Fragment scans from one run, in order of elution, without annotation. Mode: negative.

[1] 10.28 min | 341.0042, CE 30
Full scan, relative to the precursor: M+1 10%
306.1194 <42>
280.9839 <53>
260.9798 <56>
257.0028 <143>
236.9965 <816>
217.9914 <64>
216.9903 <1000>
133.8879 <41>

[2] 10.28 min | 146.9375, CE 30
137.5130 <355>
116.3610 <326>
105.5487 <361>
102.9473 <530>
81.9929 <323>
70.8141 <1000>

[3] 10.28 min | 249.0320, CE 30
249.0333 <1000>
228.9902 <66>
221.0267 <31>
220.0296 <25>
219.0271 <215>
218.0305 <116>
209.0019 <37>
203.9455 <11>
203.0147 <203>
202.0176 <63>
188.9970 <38>
185.0049 <11>
182.9880 <27>
180.9900 <16>
175.0194 <173>
174.0238 <65>
164.9958 <32>
157.0078 <12>
154.9897 <23>
131.0123 <70>
130.0153 <22>
118.9919 <17>
112.9849 <23>
102.9998 <18>
93.0328 <77>
64.0208 <11>
52.9781 <10>

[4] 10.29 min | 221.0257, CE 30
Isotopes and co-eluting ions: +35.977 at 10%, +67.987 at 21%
221.0267 <257>
185.8743 <70>
180.9923 <62>
176.0185 <48>
175.0194 <1000>
174.0222 <353>
160.9856 <50>
157.0078 <78>
154.9917 <228>
150.0802 <39>
137.0005 <129>
131.0123 <109>
113.0008 <71>
103.9191 <63>
92.9939 <70>
89.0042 <63>
87.9238 <42>
78.0961 <39>
73.9130 <35>
72.9367 <46>

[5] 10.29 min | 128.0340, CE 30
128.0345 <1000>
121.0698 <247>
97.7217 <415>
94.1321 <246>
93.5741 <277>
70.2701 <986>
66.3331 <229>
65.5127 <252>
58.5572 <227>
57.2595 <218>
55.4250 <229>

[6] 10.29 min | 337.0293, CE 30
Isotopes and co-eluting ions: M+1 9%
276.1682 <82>
252.9901 <299>
236.9969 <88>
232.9852 <1000>
213.0130 <444>
204.9882 <229>
193.0082 <461>
186.9971 <129>
173.0011 <151>
137.1040 <82>
112.9849 <72>
110.9476 <75>
89.9863 <69>
85.0192 <69>
66.0272 <73>
50.0562 <71>

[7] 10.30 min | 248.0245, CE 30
228.9902 <202>
226.9951 <136>
221.0267 <73>
220.0296 <130>
219.0271 <453>
218.0311 <1000>
217.0352 <262>
209.0019 <80>
207.9911 <47>
206.9875 <112>
203.0152 <478>
202.0199 <650>
201.0214 <100>
198.9984 <60>
188.9970 <121>
182.9856 <75>
178.9928 <65>
176.9967 <268>
175.0193 <421>
174.0221 <453>
173.0270 <129>
164.9958 <102>
156.9891 <49>
137.9422 <47>
131.0123 <181>
130.0167 <168>
118.9919 <131>
117.0162 <49>
115.0191 <81>
112.9849 <163>
102.9998 <57>
93.0330 <135>
72.0654 <42>
68.9943 <57>

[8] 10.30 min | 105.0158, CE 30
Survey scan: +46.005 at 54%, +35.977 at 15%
86.2489 <699>
81.3593 <756>
72.5852 <1000>

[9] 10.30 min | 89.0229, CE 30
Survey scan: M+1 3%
89.0233 <1000>
72.9355 <32>
69.4405 <33>
59.1982 <33>
59.0125 <34>

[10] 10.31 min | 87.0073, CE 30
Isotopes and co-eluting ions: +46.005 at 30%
87.0075 <1000>
72.2421 <676>
60.8355 <659>
51.9356 <619>
50.6052 <697>

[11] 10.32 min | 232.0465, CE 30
232.0475 <1000>
212.9960 <97>
210.9993 <66>
204.9882 <45>
192.9925 <71>
190.9916 <70>
188.0982 <24>
187.8708 <39>
182.9856 <25>
171.0049 <41>
166.9918 <52>
164.9958 <25>
162.9998 <26>
146.0812 <32>
118.9919 <24>
116.9946 <58>
115.9194 <64>
112.9838 <163>
102.9998 <58>
102.0037 <100>
101.0036 <81>
99.9244 <95>
87.0052 <33>
72.9373 <22>
68.9943 <112>

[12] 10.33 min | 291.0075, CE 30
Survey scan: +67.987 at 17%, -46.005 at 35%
270.9798 <66>
262.0387 <58>
261.0398 <49>
250.9944 <79>
245.0231 <56>
244.0294 <42>
243.0309 <60>
230.9884 <95>
227.0114 <98>
218.0311 <114>
217.0330 <95>
208.0081 <41>
207.0045 <556>
204.9882 <63>
186.9972 <1000>
175.9034 <46>
166.9918 <167>
145.0285 <158>
131.0125 <215>
130.0155 <266>
91.9313 <42>
76.1063 <52>

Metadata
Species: Homo sapiens
Instrument: Agilent 6545 QTOF
Strain: MDA-MB-231
Material: breast cancer cells
Extract: 80% methanol
Genotype: control (empty vector)
Sample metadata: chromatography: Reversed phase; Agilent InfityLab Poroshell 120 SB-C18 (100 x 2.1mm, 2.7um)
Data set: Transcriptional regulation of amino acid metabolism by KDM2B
